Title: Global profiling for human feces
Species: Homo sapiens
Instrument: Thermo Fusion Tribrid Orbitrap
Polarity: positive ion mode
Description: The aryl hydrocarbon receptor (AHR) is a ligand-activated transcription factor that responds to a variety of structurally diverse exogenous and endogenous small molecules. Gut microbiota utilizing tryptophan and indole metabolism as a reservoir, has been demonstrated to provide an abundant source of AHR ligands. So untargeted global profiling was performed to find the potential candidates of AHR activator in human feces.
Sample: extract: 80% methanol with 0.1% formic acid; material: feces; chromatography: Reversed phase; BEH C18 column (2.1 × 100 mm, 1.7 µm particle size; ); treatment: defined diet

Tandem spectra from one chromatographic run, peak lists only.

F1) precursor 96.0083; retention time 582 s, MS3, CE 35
(75.335,100),
(88.188,98),
(51.099,82)

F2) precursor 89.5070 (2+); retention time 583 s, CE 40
(72.937,100),
(113.964,99),
(55.935,18),
(72.045,17),
(87.004,16),
(77.999,15),
(99.949,13),
(72.081,13),
(178.286,10),
(122.712,7),
(55.815,6)

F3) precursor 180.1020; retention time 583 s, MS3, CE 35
(121.089,100),
(120.081,95),
(180.102,64),
(138.092,60),
(178.277,33),
(110.097,31),
(134.097,16),
(162.092,13),
(136.113,13),
(148.179,9),
(107.074,9)

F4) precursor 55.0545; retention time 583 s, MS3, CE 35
(50.842,100),
(53.210,95),
(53.065,86)

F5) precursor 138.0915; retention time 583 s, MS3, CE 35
(138.091,100),
(123.068,97),
(95.073,95),
(110.096,67)

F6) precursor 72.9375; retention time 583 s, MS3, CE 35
(72.937,100),
(53.937,35)

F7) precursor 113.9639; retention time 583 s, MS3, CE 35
(72.937,100),
(92.157,26),
(111.545,20),
(84.310,17)

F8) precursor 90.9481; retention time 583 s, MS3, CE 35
(72.937,100),
(64.035,54),
(56.225,53),
(70.731,47)

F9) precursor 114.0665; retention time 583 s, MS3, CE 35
(56.251,100),
(59.365,92),
(57.556,90),
(54.538,89),
(66.416,84),
(83.556,82),
(71.793,82),
(62.852,82),
(59.253,82),
(62.639,81),
(99.731,80),
(75.713,80),
(57.466,78),
(86.806,78),
(80.083,78),
(78.491,78),
(82.463,77),
(53.990,75),
(64.072,74),
(62.987,72),
(74.051,69)

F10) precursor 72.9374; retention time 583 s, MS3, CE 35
(72.937,100),
(69.378,46)

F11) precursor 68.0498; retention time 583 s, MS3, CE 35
(61.586,100),
(65.558,95)

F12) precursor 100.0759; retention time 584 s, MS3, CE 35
(100.076,100),
(56.050,35),
(65.159,7)

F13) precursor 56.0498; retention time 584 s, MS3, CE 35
(56.050,100),
(54.264,36),
(54.335,33),
(50.528,31),
(52.667,30)

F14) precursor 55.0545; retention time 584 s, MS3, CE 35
(53.323,100)

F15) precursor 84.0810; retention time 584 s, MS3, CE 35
(84.081,100),
(56.050,41),
(55.054,9),
(82.065,6),
(67.055,3),
(79.042,3),
(64.177,3)

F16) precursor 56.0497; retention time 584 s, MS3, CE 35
(51.018,100),
(53.022,77),
(53.346,73),
(51.737,71),
(54.048,62)

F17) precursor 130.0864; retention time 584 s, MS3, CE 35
(71.415,100),
(80.984,87),
(106.457,87),
(92.488,84)

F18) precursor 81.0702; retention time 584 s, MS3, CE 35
(56.929,100),
(72.459,99),
(67.453,92),
(65.393,90),
(74.485,90),
(58.454,89),
(51.752,89),
(63.524,87),
(78.324,87),
(63.132,87),
(65.962,86),
(58.834,86),
(67.715,86),
(78.584,86),
(65.506,85)

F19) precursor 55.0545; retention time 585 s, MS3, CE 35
(51.023,100),
(50.722,68),
(50.684,54)

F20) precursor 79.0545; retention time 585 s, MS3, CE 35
(77.039,100)

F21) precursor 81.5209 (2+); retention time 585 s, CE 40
(56.965,100),
(58.505,46),
(67.510,26),
(79.054,19),
(53.039,13),
(76.516,6)

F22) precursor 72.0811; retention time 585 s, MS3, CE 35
(72.081,100),
(57.058,34),
(55.055,24),
(70.065,23),
(56.050,14)

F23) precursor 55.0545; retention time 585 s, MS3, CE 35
(51.690,100),
(53.232,98),
(51.518,87),
(52.742,86),
(50.200,82),
(52.267,81),
(51.313,76)

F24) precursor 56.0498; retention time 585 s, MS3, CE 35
(56.050,100),
(52.944,36),
(51.288,31)

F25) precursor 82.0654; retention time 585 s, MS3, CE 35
(55.055,100),
(82.065,55),
(74.668,41)

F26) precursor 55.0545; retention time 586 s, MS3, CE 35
(50.169,100)

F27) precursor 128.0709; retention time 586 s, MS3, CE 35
(87.008,100),
(87.617,98),
(59.435,93)

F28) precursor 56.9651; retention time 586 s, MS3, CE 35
(56.965,100),
(53.813,16),
(51.090,16),
(53.201,15),
(51.721,14),
(53.173,13),
(52.332,12)

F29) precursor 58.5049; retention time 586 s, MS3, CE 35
(51.448,100),
(52.335,89),
(54.128,83),
(56.351,81),
(50.812,80)

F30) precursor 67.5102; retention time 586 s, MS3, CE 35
(51.200,100),
(64.494,97),
(61.089,94),
(52.678,94),
(51.415,92),
(53.458,90),
(63.455,88),
(62.057,87),
(50.978,76),
(64.010,75),
(51.155,70)

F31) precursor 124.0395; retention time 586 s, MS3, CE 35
(124.040,100),
(80.050,52),
(78.034,29),
(96.044,10),
(62.711,6)

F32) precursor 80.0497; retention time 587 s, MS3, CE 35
(80.050,100),
(53.039,17),
(76.167,2)

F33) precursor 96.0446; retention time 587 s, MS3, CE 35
(96.045,100),
(78.034,20),
(68.050,9),
(59.349,5)

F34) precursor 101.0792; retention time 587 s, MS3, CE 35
(65.594,100),
(83.543,99),
(95.953,95),
(57.770,88),
(61.740,86),
(60.647,86),
(73.380,86),
(92.318,85),
(67.160,83),
(71.654,82),
(69.105,82),
(54.426,80),
(68.417,80),
(67.566,80),
(77.966,80),
(62.498,79),
(93.440,78),
(65.895,73)

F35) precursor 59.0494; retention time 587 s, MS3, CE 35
(50.109,100),
(50.572,91),
(53.704,86),
(56.850,84)

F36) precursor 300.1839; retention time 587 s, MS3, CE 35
(136.113,100),
(164.071,91),
(227.153,76),
(136.076,76),
(271.145,64),
(300.182,49),
(122.097,46),
(241.170,41),
(148.174,39),
(198.115,37),
(178.277,37),
(226.153,30),
(197.107,27),
(80.104,26),
(121.090,25),
(159.376,24),
(138.820,23),
(92.053,22),
(83.449,21)

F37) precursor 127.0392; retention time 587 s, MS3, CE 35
(127.039,100),
(53.039,7),
(75.616,6),
(60.911,6),
(51.559,6),
(56.230,5)

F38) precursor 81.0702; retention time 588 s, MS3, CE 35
(53.039,100),
(81.070,89),
(79.055,87),
(57.349,59)

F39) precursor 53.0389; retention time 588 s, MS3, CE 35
(52.739,100),
(52.641,96),
(51.966,94),
(53.039,87)

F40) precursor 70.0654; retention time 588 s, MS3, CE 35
(70.065,100),
(62.668,7)

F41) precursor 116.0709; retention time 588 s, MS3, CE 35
(90.261,100),
(75.150,83),
(69.619,81),
(60.201,80),
(52.460,79),
(92.765,77),
(63.341,76),
(63.950,75),
(87.546,75),
(67.799,74),
(104.151,72),
(50.255,71),
(77.529,71),
(54.488,71),
(102.786,70),
(76.081,69),
(86.171,68),
(98.214,67),
(85.957,66)

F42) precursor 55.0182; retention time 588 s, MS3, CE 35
(52.793,100)

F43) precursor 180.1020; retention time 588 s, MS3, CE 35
(121.089,100),
(120.081,93),
(180.102,62),
(138.092,53),
(178.264,29),
(110.097,26),
(162.093,20),
(178.302,15),
(148.178,13),
(136.113,13),
(107.074,12),
(134.097,11),
(97.174,8),
(56.117,7)

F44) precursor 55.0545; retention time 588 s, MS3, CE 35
(51.517,100),
(53.196,90),
(50.141,89)

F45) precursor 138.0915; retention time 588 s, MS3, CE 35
(95.073,100),
(103.022,74),
(79.753,70),
(138.093,66),
(77.162,61),
(97.801,59)

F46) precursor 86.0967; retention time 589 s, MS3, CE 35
(81.170,100),
(81.921,87)

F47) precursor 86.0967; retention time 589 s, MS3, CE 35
(71.653,100),
(79.780,81),
(53.658,80),
(67.277,79),
(68.939,77),
(75.694,76),
(82.444,75),
(62.887,71),
(71.762,71),
(55.313,71),
(80.792,71),
(84.506,70),
(70.602,70),
(72.605,70),
(74.606,70),
(51.775,68),
(67.468,68),
(74.921,67),
(75.455,67),
(73.029,58)

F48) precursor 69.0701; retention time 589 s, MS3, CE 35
(61.443,100),
(57.335,94),
(54.273,92),
(67.004,81),
(52.863,80)

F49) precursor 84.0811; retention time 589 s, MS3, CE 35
(71.149,100),
(56.760,86)

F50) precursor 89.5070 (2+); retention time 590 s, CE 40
(72.937,100),
(113.964,99),
(55.935,22),
(87.004,21),
(178.271,17),
(72.081,17),
(77.999,16),
(178.288,14),
(99.948,14),
(108.959,9),
(160.792,9),
(129.970,8),
(111.619,8),
(55.168,7)

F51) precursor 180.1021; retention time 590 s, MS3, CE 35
(120.081,100),
(121.089,99),
(180.102,60),
(138.091,53),
(110.097,29),
(178.293,20),
(134.097,19),
(162.092,14),
(136.112,11),
(135.104,9),
(148.186,7),
(107.074,6),
(106.065,5),
(76.211,5),
(96.927,5)

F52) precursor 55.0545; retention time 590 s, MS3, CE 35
(50.901,100),
(53.140,97)

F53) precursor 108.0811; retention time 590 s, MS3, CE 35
(108.081,100),
(93.057,44),
(85.559,33)

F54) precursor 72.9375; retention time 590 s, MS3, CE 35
(72.938,100),
(55.935,52)

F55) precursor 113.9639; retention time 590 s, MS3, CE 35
(72.937,100),
(70.710,30)

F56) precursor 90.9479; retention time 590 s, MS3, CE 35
(72.938,100),
(54.720,97),
(85.226,77),
(80.495,77),
(52.016,72)

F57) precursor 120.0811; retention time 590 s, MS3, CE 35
(120.081,100),
(77.039,48),
(114.642,37),
(103.519,32),
(52.748,26),
(99.736,25)

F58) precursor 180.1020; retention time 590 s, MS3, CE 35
(178.294,100),
(148.187,65),
(178.264,56),
(93.481,42)

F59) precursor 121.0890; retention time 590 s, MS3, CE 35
(106.066,100),
(77.038,69),
(79.045,56)

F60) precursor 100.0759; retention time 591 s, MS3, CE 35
(100.076,100),
(56.050,44),
(82.066,14),
(96.689,11),
(55.054,9),
(53.470,8)
